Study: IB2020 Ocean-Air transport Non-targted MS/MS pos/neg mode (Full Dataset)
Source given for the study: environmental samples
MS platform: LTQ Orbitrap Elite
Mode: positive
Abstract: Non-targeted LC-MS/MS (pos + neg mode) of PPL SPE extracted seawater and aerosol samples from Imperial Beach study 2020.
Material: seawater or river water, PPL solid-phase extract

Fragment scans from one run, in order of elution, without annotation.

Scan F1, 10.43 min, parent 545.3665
545.3618, 100

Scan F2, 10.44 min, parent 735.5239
735.5209, 100

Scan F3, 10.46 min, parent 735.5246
735.5211, 100; 735.6323, 3; 735.6838, 3

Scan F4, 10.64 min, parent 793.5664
793.5622, 100; 793.6864, 4; 793.7451, 4

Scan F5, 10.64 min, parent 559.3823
559.3792, 100

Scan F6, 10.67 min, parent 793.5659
793.5605, 100

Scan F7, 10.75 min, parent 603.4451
603.4427, 100

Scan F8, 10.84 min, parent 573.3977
573.3955, 100

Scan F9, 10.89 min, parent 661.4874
661.4840, 100

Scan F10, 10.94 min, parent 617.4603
617.4576, 100

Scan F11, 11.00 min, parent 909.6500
53.0257, 2; 66.0320, 1; 67.0774, 1; 246.0141, 1; 256.3156, 1; 406.8360, 1; 410.6587, 1; 575.9855, 2; 796.6758, 1; 842.0008, 1; 863.7972, 2; 909.6450, 100

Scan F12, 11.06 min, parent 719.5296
718.4767, 12; 719.5262, 100; 719.6824, 3

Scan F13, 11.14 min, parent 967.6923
57.0583, 2; 73.0443, 2; 79.0834, 2; 81.9234, 2; 84.9734, 2; 88.9924, 2; 272.8186, 2; 299.7826, 2; 361.1065, 2; 834.7212, 2; 888.7700, 2; 967.6866, 100

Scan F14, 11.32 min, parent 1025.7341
92.0224, 2; 162.1303, 2; 232.1785, 2; 249.7278, 2; 316.7148, 2; 340.8744, 2; 446.7636, 2; 460.7446, 2; 748.6364, 2; 946.5970, 2; 1025.7285, 100

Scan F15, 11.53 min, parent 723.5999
57.8896, 63; 64.0920, 62; 95.0854, 75; 123.1164, 100; 125.0964, 78; 146.1814, 85; 149.1887, 66; 242.2110, 66; 245.1059, 65; 392.4572, 67; 500.2076, 71; 520.3182, 84

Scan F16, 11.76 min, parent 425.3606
59.0488, 6; 95.0849, 5; 109.1009, 5; 117.0908, 5; 119.0850, 3; 121.1010, 4; 123.1163, 5; 133.1014, 4; 135.1169, 4; 137.1320, 5; 147.1165, 3; 149.1323, 5; 161.1319, 4; 163.1482, 4; 165.0910, 4; 177.1636, 4; 407.3334, 7; 425.3551, 100

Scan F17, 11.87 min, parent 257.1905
239.1786, 1; 257.1891, 100

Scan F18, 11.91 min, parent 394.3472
72.9183, 1; 111.9503, 1; 114.0107, 1; 130.0857, 3; 164.0330, 1; 176.0298, 1; 179.8065, 1; 200.0583, 1; 261.2968, 1; 268.1751, 2; 383.9983, 9; 384.9985, 1; 394.3442, 100

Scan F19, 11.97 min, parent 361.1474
95.0848, 1; 107.0847, 1; 109.1006, 1; 123.1161, 1; 137.1320, 1; 149.1322, 1; 329.2087, 1; 343.2625, 1; 343.2982, 1; 361.1451, 100

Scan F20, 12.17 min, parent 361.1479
95.0848, 1; 361.1460, 100

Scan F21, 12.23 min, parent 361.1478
359.9985, 1; 360.2663, 1; 360.3613, 1; 361.0810, 14; 361.1470, 100; 361.1834, 15; 361.2209, 12

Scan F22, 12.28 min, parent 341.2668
340.3565, 1; 341.2299, 10; 341.2650, 100; 341.3597, 35

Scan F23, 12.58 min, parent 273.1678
255.1728, 1; 273.1660, 100

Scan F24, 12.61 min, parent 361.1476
360.3614, 1; 361.0855, 9; 361.1464, 100; 361.1830, 18; 361.2212, 13

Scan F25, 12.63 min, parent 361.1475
359.9973, 1; 360.3612, 1; 361.0861, 7; 361.1461, 100; 361.1828, 16; 361.2199, 12

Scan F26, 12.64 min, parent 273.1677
255.1740, 1; 273.1663, 100

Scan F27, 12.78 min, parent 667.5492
283.2621, 16; 311.2932, 25; 312.2979, 2; 313.2990, 1; 667.5457, 100

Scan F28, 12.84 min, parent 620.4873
69.0593, 1; 70.8929, 1; 85.0070, 1; 92.9992, 1; 125.8734, 1; 168.1888, 1; 219.9807, 1; 334.2341, 7; 348.2494, 15; 349.2515, 1; 351.3092, 1; 357.9009, 1; 362.2651, 39; 381.8257, 1; 491.0402, 1; 553.4865, 2; 620.4886, 100

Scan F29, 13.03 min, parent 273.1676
255.1737, 1; 273.1661, 100

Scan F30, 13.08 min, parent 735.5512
167.9798, 1; 431.2840, 2; 449.2971, 100; 450.3001, 22; 474.3747, 2; 498.3727, 1; 500.3912, 1; 533.2881, 1; 718.5301, 1; 735.5479, 82

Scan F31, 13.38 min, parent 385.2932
384.1332, 1; 384.2767, 1; 385.1419, 28; 385.1779, 4; 385.2914, 100

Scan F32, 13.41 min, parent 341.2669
340.0852, 2; 340.3926, 2; 341.0927, 30; 341.2304, 8; 341.2648, 100

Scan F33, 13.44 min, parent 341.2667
340.0854, 4; 340.3575, 1; 340.3922, 3; 341.0929, 54; 341.2307, 9; 341.2650, 100

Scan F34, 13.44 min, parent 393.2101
392.1051, 1; 393.1132, 14; 393.2091, 100

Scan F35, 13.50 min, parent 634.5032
178.0392, 1; 348.2502, 43; 362.2656, 31; 363.2697, 1; 453.7710, 1; 461.7845, 1; 634.5027, 100

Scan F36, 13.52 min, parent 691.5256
52.9012, 1; 103.0141, 1; 105.9062, 1; 115.0853, 1; 188.8532, 1; 392.3172, 1; 431.2814, 2; 435.2817, 7; 436.2838, 1; 449.2968, 52; 450.3002, 8; 452.0020, 1; 480.9905, 1; 481.7115, 1; 488.3343, 1; 505.0433, 1; 673.4971, 2; 691.5201, 100

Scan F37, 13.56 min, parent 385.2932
384.1363, 10; 384.2760, 1; 385.1438, 100; 385.2915, 82

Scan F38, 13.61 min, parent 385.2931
384.1360, 5; 384.2796, 1; 385.1436, 82; 385.2916, 100

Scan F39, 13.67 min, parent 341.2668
340.0856, 2; 340.3919, 2; 341.0927, 28; 341.2306, 9; 341.2649, 100

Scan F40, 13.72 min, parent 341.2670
340.0861, 1; 340.3923, 1; 341.0930, 16; 341.2307, 8; 341.2650, 100

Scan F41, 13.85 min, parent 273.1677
255.1734, 1; 273.1662, 100

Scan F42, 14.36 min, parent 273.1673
157.1003, 1; 181.1007, 1; 185.1315, 1; 195.1165, 1; 199.1117, 1; 199.1469, 1; 213.1269, 2; 213.1636, 1; 227.1422, 1; 227.1787, 3; 241.1230, 3; 241.1573, 1; 245.1537, 1; 245.1898, 1; 255.1375, 8; 255.1736, 13; 255.2096, 1; 273.1642, 100

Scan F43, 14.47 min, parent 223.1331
89.0592, 18; 107.0850, 21; 117.0541, 100; 117.0904, 17; 121.1010, 23; 135.0802, 23; 145.1004, 29; 149.0594, 17; 149.0955, 53; 149.1318, 34; 163.0751, 38; 163.1113, 64; 163.1474, 36; 177.1270, 22; 191.1059, 65; 191.1417, 20; 205.1216, 46; 205.1583, 31

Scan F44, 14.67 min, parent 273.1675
145.1012, 1; 171.1175, 1; 195.1183, 1; 197.0969, 1; 199.1127, 1; 213.0900, 1; 213.1264, 3; 213.1631, 1; 227.1447, 1; 227.1789, 4; 241.1221, 4; 245.1542, 1; 245.1898, 1; 255.1376, 9; 255.1737, 14; 255.2119, 1; 259.1337, 1; 273.1642, 100

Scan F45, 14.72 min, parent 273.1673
145.1001, 1; 195.1157, 1; 199.1104, 1; 199.1466, 1; 213.0902, 1; 213.1263, 2; 213.1623, 1; 227.1429, 1; 227.1785, 4; 241.1234, 3; 241.1571, 1; 245.1517, 1; 245.1893, 1; 255.1371, 8; 255.1735, 13; 255.2083, 1; 259.1304, 1; 273.1641, 100

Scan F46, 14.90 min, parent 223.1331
89.0592, 18; 117.0541, 100; 117.0905, 19; 121.1004, 20; 135.0800, 21; 135.1165, 15; 145.1008, 30; 149.0593, 16; 149.0957, 52; 149.1319, 33; 163.0751, 36; 163.1111, 64; 163.1475, 30; 177.1268, 23; 191.1059, 57; 191.1426, 20; 205.1215, 47; 205.1581, 25

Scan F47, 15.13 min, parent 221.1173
133.1008, 11; 147.0802, 15; 147.1164, 22; 161.0595, 17; 161.0957, 25; 161.1321, 31; 175.1114, 14; 175.1476, 16; 179.0702, 12; 179.1064, 10; 189.0539, 9; 189.0906, 10; 193.1214, 9; 193.1585, 9; 203.0697, 10; 203.1063, 14; 203.1425, 19; 221.1144, 100

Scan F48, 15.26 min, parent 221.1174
133.1008, 10; 147.0802, 13; 147.1164, 22; 161.0593, 14; 161.0958, 24; 161.1322, 30; 175.1113, 14; 175.1478, 15; 179.0702, 11; 179.1064, 9; 189.0909, 8; 189.1266, 7; 193.0847, 8; 193.1581, 9; 203.0697, 11; 203.1062, 12; 203.1428, 18; 221.1140, 100

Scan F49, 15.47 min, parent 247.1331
145.1004, 6; 159.1159, 6; 173.0953, 9; 173.1317, 11; 187.0746, 10; 187.1111, 13; 187.1473, 17; 201.0903, 6; 201.1266, 12; 201.1630, 8; 205.1218, 6; 215.1065, 11; 219.0998, 6; 219.1364, 8; 229.0845, 9; 229.1211, 19; 229.1572, 9; 247.1304, 100

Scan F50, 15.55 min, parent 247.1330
145.1004, 7; 159.1159, 7; 173.0953, 10; 173.1316, 10; 187.0746, 8; 187.1107, 13; 187.1472, 16; 201.0899, 6; 201.1267, 10; 201.1631, 8; 215.1066, 9; 215.1424, 5; 219.0990, 7; 219.1361, 7; 229.0849, 9; 229.1211, 17; 229.1576, 9; 247.1303, 100

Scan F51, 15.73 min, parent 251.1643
109.1008, 39; 121.1006, 40; 159.1164, 44; 163.1110, 40; 173.1319, 46; 177.0905, 48; 177.1269, 67; 177.1634, 40; 191.0697, 49; 191.1062, 81; 191.1428, 70; 195.1003, 58; 205.1213, 71; 205.1582, 57; 219.1375, 79; 233.0791, 45; 233.1150, 76; 233.1526, 100

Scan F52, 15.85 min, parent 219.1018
131.0849, 5; 145.0643, 5; 145.1007, 11; 159.0798, 7; 159.1163, 15; 163.0749, 9; 173.0956, 11; 173.1321, 10; 177.0904, 8; 177.1271, 3; 191.0698, 6; 191.1060, 14; 191.1423, 6; 201.0536, 7; 201.0904, 9; 201.1271, 11; 201.1629, 6; 219.0992, 100
